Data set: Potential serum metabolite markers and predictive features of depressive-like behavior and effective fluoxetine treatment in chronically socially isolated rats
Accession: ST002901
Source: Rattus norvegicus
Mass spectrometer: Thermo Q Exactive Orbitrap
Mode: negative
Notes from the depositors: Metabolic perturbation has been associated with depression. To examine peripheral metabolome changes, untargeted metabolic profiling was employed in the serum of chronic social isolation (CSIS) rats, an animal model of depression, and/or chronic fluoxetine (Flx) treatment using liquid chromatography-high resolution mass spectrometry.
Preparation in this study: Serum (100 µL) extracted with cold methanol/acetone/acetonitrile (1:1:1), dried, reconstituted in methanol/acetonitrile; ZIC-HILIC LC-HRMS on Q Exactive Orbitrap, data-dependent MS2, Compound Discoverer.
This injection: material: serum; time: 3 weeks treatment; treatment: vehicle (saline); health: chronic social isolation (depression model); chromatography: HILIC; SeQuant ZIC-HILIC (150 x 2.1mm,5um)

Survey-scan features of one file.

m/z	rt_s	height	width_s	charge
89.0475	177	1.2e5	16	-
456.0605	177	1.1e5	13	-
129.0336	177	9.1e4	16	-
244.0463	177	8.8e4	19	-
263.0918	177	5.9e4	13	-
292.1221	177	5.6e4	19	-
146.0621	177	5.4e4	20	-
68.2532	177	5.1e4	13	-
270.0593	177	5.0e4	19	-
496.2734	177	4.8e4	39	-
523.3271	177	4.8e4	13	-
371.1345	177	4.0e4	10	-
96.9610	177	3.9e4	19	-
149.0617	177	3.7e4	13	-
79.9566	177	3.5e4	16	-
138.0208	177	3.1e4	26	-
174.0416	177	3.0e4	16	-
268.9629	177	2.4e4	16	-
173.0939	177	2.3e4	13	-
245.1029	177	2.3e4	26	-
82.0303	177	2.1e4	62	-
858.5214	177	1.6e4	39	-
258.0079	180	2.7e5	13	-
190.0729	180	2.3e5	16	-
181.0012	180	2.2e5	13	-
363.1660	180	1.9e5	16	-
147.0308	180	1.9e5	13	-
213.0271	180	1.8e5	13	-
484.0011	180	1.6e5	13	-
179.0028	180	1.5e5	13	-
373.1501	180	8.7e4	10	-
134.8663	180	8.1e4	42	-
248.0775	180	8.0e4	23	-
162.8950	180	7.9e4	32	-
162.0570	180	6.6e4	13	-
218.0675	180	5.9e4	19	-
191.0317	180	5.4e4	16	-
136.8641	180	3.9e4	36	-
232.9763	180	3.9e4	19	-
143.0360	180	3.2e4	26	-
164.8919	180	3.1e4	23	-
127.9974	180	3.0e4	13	-
133.0474	180	2.3e4	19	-
116.9222	180	1.2e4	46	-
132.8690	183	1.6e5	36	-
218.9972	183	1.6e5	13	-
173.0099	183	1.2e5	16	-
136.9925	183	1.1e5	13	-
237.0442	183	7.0e4	16	-
160.8978	183	6.9e4	36	-
191.0390	183	5.2e4	13	-
213.0135	183	4.4e4	19	-
254.0492	183	3.4e4	13	-
111.0101	183	2.2e4	13	-
118.0172	183	1.4e4	62	-
91.0043	186	3.9e5	118	-
197.0132	186	1.7e5	16	-
486.0168	186	1.6e5	10	-
414.0959	186	1.3e5	16	-
240.0338	186	1.1e5	13	-
201.0887	186	5.8e4	16	-
335.1710	186	4.7e4	16	-
416.0928	186	3.7e4	23	-
218.9605	186	3.4e4	32	-
204.0129	186	2.0e4	16	-
428.0651	186	2.0e4	13	-
247.0630	190	2.9e5	26	1
266.9943	190	1.9e5	29	1
110.9593	190	7.2e4	13	-
228.0341	190	6.7e4	16	-
243.0163	190	5.7e4	13	-
230.0130	190	3.2e4	13	-
261.0589	190	3.0e4	16	-
431.2103	190	2.9e4	13	-
329.9902	190	1.8e4	13	-
508.0584	193	2.4e5	16	-
324.9692	193	2.2e5	16	-
513.0140	193	2.2e5	13	-
133.9930	193	7.7e4	16	-
61.2542	193	4.4e4	23	-
385.9407	193	2.9e4	13	-
162.8401	193	2.7e4	16	-
119.0018	193	2.0e4	13	-
564.2003	193	1.7e4	13	-
257.0126	193	1.2e4	13	-
489.0166	196	3.2e5	13	1
206.0462	196	2.3e5	13	-
121.0672	196	1.3e5	26	-
165.0564	196	1.2e5	29	-
417.1403	196	7.8e4	13	-
510.9980	196	7.6e4	13	1
322.9536	196	6.5e4	13	-
506.0426	196	3.4e4	13	-
160.8431	196	2.6e4	19	-
112.9729	199	6.8e4	13	-
119.0514	206	2.9e5	19	-
136.8928	206	9.1e4	32	-
257.0779	209	4.6e5	10	-
181.0515	209	4.2e5	13	-
92.0350	209	4.2e5	13	-
145.0517	209	4.1e5	16	-
71.0139	209	3.8e5	16	-
117.0571	209	3.2e5	16	-
152.0126	209	3.1e5	13	-
496.2733	209	2.9e5	13	-
154.0156	209	2.8e5	22	-
345.1553	209	2.8e5	19	-
229.0391	209	2.3e5	10	-
164.0363	209	2.0e5	10	-
403.1967	209	2.0e5	19	-
72.9932	209	1.9e5	16	-
498.2890	209	1.9e5	19	-
293.1764	209	1.7e5	22	-
311.1682	209	1.6e5	19	-
89.0476	209	1.6e5	29	-
108.0229	209	1.6e5	13	-
144.9245	209	1.6e5	39	-
200.0573	209	1.5e5	13	-
146.0622	209	1.5e5	13	-
205.0360	209	1.4e5	19	-
178.0518	209	1.4e5	16	-
149.0465	209	1.2e5	19	-
325.1843	209	1.2e5	19	-
231.9321	209	1.2e5	16	-
177.0775	209	1.1e5	22	-
162.9833	209	9.1e4	16	-
579.3902	209	7.4e4	16	-
158.0832	209	5.7e4	22	-
177.0413	209	5.1e4	19	-
103.0047	212	4.6e5	39	-
216.9645	212	4.6e5	16	-
116.9299	212	4.3e5	16	-
199.0735	212	3.9e5	10	-
119.0327	212	3.8e5	19	-
230.9975	212	3.7e5	16	-
79.9565	212	3.7e5	13	-
101.0254	212	3.6e5	16	-
201.0230	212	2.3e5	13	-
131.0361	212	1.8e5	16	-
159.0672	212	1.7e5	22	-
130.0521	212	1.7e5	16	-
83.0255	212	1.7e5	19	-
142.0519	212	1.7e5	10	-
265.1475	212	1.4e5	19	-
162.0570	212	1.4e5	16	-
163.0621	212	1.3e5	23	-
688.9361	212	1.3e5	13	-
133.0155	212	1.2e5	22	-
119.0433	212	1.1e5	10	-
203.0025	212	1.1e5	26	-
119.0017	212	1.1e5	16	-
885.5503	212	1.0e5	19	-
93.0101	212	1.0e5	23	-
113.0258	212	1.0e5	16	-
115.9220	212	1.0e5	237	-
135.0305	212	9.0e4	19	-
183.0056	212	8.5e4	26	-
91.9743	212	8.5e4	29	-
151.0412	212	6.7e4	22	-
100.0049	215	4.7e5	13	-
122.9771	215	4.0e5	19	-
118.9055	215	3.5e5	32	-
79.9568	215	3.5e5	19	-
100.9346	215	3.1e5	23	-
171.9836	215	3.0e5	16	-
99.0097	215	2.0e5	16	-
96.0099	215	1.4e5	16	-
120.9024	215	1.4e5	19	-
178.8812	215	1.0e5	16	-
135.9721	215	9.6e4	26	-
218.9968	215	8.7e4	23	-
61.9870	215	8.6e4	19	-
62.9853	215	6.9e4	23	-
153.0203	215	6.6e4	23	-
130.9312	215	5.4e4	22	-
113.0005	215	5.3e4	29	-
134.8959	219	3.8e5	19	-
456.9517	222	4.0e5	13	-
317.0685	225	6.9e4	16	-
289.0023	225	6.3e4	16	-
246.0078	225	3.7e4	13	-
125.9301	225	3.0e4	89	-
160.9923	225	3.0e4	13	-
162.8401	225	2.2e4	10	-
185.0229	229	2.9e5	13	-
116.0367	229	1.4e5	16	-
239.0775	229	1.4e5	13	-
66.0097	229	1.3e5	86	-
301.9587	229	1.2e5	16	-
187.0199	229	9.4e4	13	-
197.8085	229	9.3e4	13	-
195.8114	229	8.8e4	13	-
74.0249	229	8.2e4	10	-
199.8056	229	5.1e4	13	-
98.0257	229	4.4e4	13	-
307.1398	229	2.4e4	13	-
69.0094	229	2.2e4	39	-
203.0569	229	1.4e4	20	-
209.0421	232	3.1e5	13	1
212.0417	232	8.9e4	26	-
